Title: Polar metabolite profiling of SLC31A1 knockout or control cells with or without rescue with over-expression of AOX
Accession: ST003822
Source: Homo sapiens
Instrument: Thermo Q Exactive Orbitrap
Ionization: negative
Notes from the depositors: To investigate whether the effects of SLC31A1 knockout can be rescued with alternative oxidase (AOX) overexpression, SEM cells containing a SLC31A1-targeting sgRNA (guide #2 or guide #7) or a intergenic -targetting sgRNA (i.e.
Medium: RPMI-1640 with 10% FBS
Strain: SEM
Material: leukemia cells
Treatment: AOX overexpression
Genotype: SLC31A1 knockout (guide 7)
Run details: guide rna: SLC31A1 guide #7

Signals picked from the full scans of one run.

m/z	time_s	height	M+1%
379.051	522	1.6e5	-
381.107	522	1.5e5	-
354.996	522	1.5e5	-
479.086	522	1.2e5	-
365.019	522	1.2e5	-
365.037	523	7.8e5	-
456.088	523	4.4e5	-
262.066	523	3.4e5	-
279.073	523	3.3e5	-
608.162	523	2.9e5	17
301.043	523	2.9e5	-
489.069	523	2.8e5	15
523.075	523	2.3e5	-
437.021	523	1.9e5	-
426.937	523	1.8e5	-
329.051	523	1.7e5	-
302.035	524	7.6e4	-
175.044	525	1.4e6	-
126.003	525	5.3e5	-
157.014	525	5.1e5	-
373.078	525	4.9e5	-
295.068	525	4.0e5	-
507.079	525	2.5e5	-
311.063	528	5.0e5	-
229.977	528	4.5e5	-
570.999	528	3.8e5	11
449.105	528	2.9e5	-
333.068	528	2.7e5	-
347.043	529	1.2e6	-
182.010	529	7.9e5	-
257.982	529	7.3e5	-
375.003	529	6.9e5	-
334.047	529	6.4e5	-
363.038	529	5.9e5	-
322.022	529	5.6e5	-
337.059	529	4.5e5	-
440.105	529	4.2e5	-
340.061	529	3.9e5	-
307.048	529	3.9e5	-
448.078	529	3.7e5	-
